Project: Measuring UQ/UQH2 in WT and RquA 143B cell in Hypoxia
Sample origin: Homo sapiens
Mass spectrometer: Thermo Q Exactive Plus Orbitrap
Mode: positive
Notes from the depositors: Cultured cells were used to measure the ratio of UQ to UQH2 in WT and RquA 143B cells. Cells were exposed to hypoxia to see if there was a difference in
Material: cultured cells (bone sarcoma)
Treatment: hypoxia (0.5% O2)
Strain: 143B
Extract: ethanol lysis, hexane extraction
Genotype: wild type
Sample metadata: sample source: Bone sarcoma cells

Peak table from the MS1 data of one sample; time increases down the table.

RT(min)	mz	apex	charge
9.70	800.563	8.3e4	-
9.70	852.585	6.9e4	-
9.70	830.569	1.5e5	1
9.70	771.508	1.2e5	-
9.70	812.502	1.1e5	-
9.70	738.539	6.6e4	-
9.70	844.618	6.5e4	-
9.70	858.600	5.1e4	-
9.70	613.343	5.1e4	-
9.71	847.635	8.2e4	-
9.71	851.653	1.2e5	-
9.71	678.533	4.0e4	-
9.71	600.508	1.8e5	-
9.71	804.048	1.7e5	-
9.71	714.514	1.1e5	-
9.71	861.640	9.7e4	-
9.71	890.678	7.3e4	-
9.71	623.501	1.8e5	1
9.71	862.644	1.6e5	-
9.71	819.050	1.5e5	-
9.71	726.542	1.1e5	-
9.71	847.627	6.4e4	-
9.72	821.448	1.8e5	-
9.72	852.648	1.3e5	-
9.72	863.661	1.3e5	-
9.72	639.571	5.6e4	-
9.72	817.701	1.8e5	-
9.72	830.593	1.7e5	-
9.72	929.549	1.6e5	-
9.72	607.508	1.5e5	-
9.72	709.550	8.2e4	-
9.72	631.558	6.7e4	-
9.72	651.530	6.1e4	-
9.72	689.559	5.6e4	-
9.72	600.598	4.8e4	-
9.72	746.866	4.6e4	-
9.72	901.508	1.8e5	-
9.72	818.052	1.7e5	-
9.72	893.529	1.0e5	-
9.72	827.692	9.4e4	-
9.72	701.560	6.3e4	-
9.72	815.071	1.7e5	-
9.72	799.046	1.7e5	-
9.72	839.467	1.6e5	-
9.72	886.498	1.5e5	-
9.72	899.506	1.4e5	1
9.72	746.295	1.3e5	-
9.72	752.020	1.2e5	-
9.72	608.511	1.1e5	-
9.72	757.010	5.8e4	-
9.72	849.007	1.6e5	-
9.72	839.487	1.6e5	1
9.72	878.519	1.1e5	-
9.72	930.589	9.8e4	-
9.72	656.568	5.5e4	-
9.72	819.072	1.8e5	-
9.72	830.609	1.6e5	-
9.72	764.017	1.5e5	-
9.72	738.526	1.4e5	-
9.72	902.519	1.3e5	-
9.72	872.515	1.3e5	-
9.72	820.056	1.2e5	-
9.72	607.559	1.1e5	-
9.72	843.987	1.1e5	-
9.72	751.014	8.3e4	-
9.72	734.044	7.2e4	-
9.72	733.049	5.6e4	-
9.73	858.008	1.2e5	-
9.73	748.024	9.4e4	-
9.73	873.496	1.5e5	-
9.73	850.667	1.5e5	-
9.73	881.501	1.5e5	-
9.73	841.997	1.3e5	-
9.73	871.497	1.2e5	-
9.73	845.002	9.9e4	-
9.73	868.017	9.5e4	2
9.73	853.009	8.5e4	-
9.73	845.481	1.7e5	-
9.73	869.489	1.6e5	-
9.73	764.010	1.5e5	-
9.73	832.471	1.5e5	-
9.73	770.032	1.5e5	-
9.73	848.995	1.5e5	1
9.73	753.039	1.4e5	-
9.73	874.498	1.4e5	-
9.73	829.489	1.3e5	-
9.73	815.090	1.3e5	-
9.73	835.988	1.3e5	-
9.73	811.058	1.3e5	-
9.73	879.514	1.2e5	-
9.73	655.567	1.1e5	-
9.73	927.524	1.1e5	-
9.73	828.489	1.1e5	-
9.73	747.029	1.1e5	-
9.73	849.986	1.1e5	-
9.73	833.002	1.1e5	-
9.73	857.004	1.0e5	-
9.73	830.103	9.8e4	-
9.73	876.010	9.5e4	-
9.73	900.482	8.7e4	-
9.73	844.459	1.7e5	-
9.73	832.613	1.5e5	-
9.73	697.900	1.4e5	2
9.73	758.051	1.3e5	-
9.73	870.002	1.1e5	-
9.73	830.481	1.1e5	-
9.73	883.502	1.1e5	-
9.73	903.528	1.1e5	-
9.73	832.000	9.3e4	-
9.73	855.004	9.2e4	-
9.73	739.524	7.7e4	-
9.73	804.047	1.8e5	-
9.73	843.473	1.6e5	-
9.73	869.009	1.1e5	-
9.73	863.014	1.0e5	-
9.73	827.484	1.0e5	-
9.73	771.026	9.7e4	-
9.73	606.322	6.5e4	3
9.74	855.487	1.8e5	-
9.74	840.645	1.8e5	-
9.74	839.476	1.8e5	-
9.74	765.023	1.7e5	-
9.74	875.517	1.5e5	-
9.74	821.462	1.4e5	-
9.74	846.006	1.1e5	-
9.74	872.005	7.4e4	-
9.74	773.018	1.5e5	-
9.74	759.027	1.2e5	-
9.74	698.903	1.1e5	-
9.74	841.000	1.1e5	-
9.74	846.996	1.1e5	-
9.74	820.477	1.0e5	-
9.74	860.011	9.3e4	-
9.74	864.663	1.7e5	-
9.74	848.003	1.5e5	-
9.74	760.045	1.5e5	-
9.74	763.031	1.5e5	-
9.74	767.034	1.5e5	-
9.74	880.495	1.3e5	-
9.74	856.992	1.3e5	-
9.74	843.991	1.3e5	-
9.74	884.483	1.2e5	-
9.74	842.573	1.2e5	-
9.74	867.499	1.2e5	-
9.74	865.011	9.2e4	-
9.74	829.975	7.3e4	-
9.74	741.032	6.0e4	-
9.74	833.459	1.3e5	-
9.74	837.630	1.2e5	-
9.74	863.004	1.0e5	-
9.74	884.498	9.5e4	-
9.74	827.476	8.5e4	-
9.74	605.821	5.6e4	-
9.74	790.018	1.7e5	-
9.74	807.043	1.2e5	-
9.74	828.670	1.2e5	-
9.74	661.880	1.2e5	2
9.74	766.040	1.0e5	-
9.74	841.989	9.1e4	-
9.74	699.398	5.8e4	-
9.75	660.380	1.8e5	2
9.75	801.049	1.5e5	-
9.75	943.480	1.2e5	-
9.75	839.996	1.1e5	-
9.75	842.989	9.0e4	-
9.75	738.530	8.9e4	-
9.75	746.040	7.4e4	-
9.75	767.044	1.4e5	-
9.75	941.477	9.0e4	-
9.75	818.060	8.3e4	-
9.75	845.991	7.4e4	-
9.75	746.049	6.3e4	-
9.75	842.721	1.3e5	-
9.75	779.029	1.2e5	-
9.75	616.631	9.8e4	-
9.75	839.641	7.7e4	-
9.75	858.501	7.6e4	2
9.75	742.038	4.1e4	-
9.75	802.659	1.8e5	-
9.75	661.376	1.6e5	-
9.75	803.637	7.8e4	-
9.75	875.500	8.4e4	-
9.75	861.630	6.8e4	-
9.75	634.483	4.9e4	-
9.75	771.030	4.6e4	-
9.76	847.490	8.5e4	-
9.76	826.630	1.0e5	-
9.76	778.036	6.9e4	-
9.76	846.638	5.4e4	-
9.76	837.643	1.3e5	-
9.76	757.561	1.1e5	-
9.76	849.509	9.9e4	-
9.76	607.508	9.3e4	-
9.76	846.489	9.0e4	-
9.76	790.039	8.6e4	-
9.76	871.512	7.4e4	-
9.76	816.061	7.0e4	-
9.76	779.040	6.8e4	-
9.76	752.041	6.5e4	-
9.76	628.609	6.4e4	-
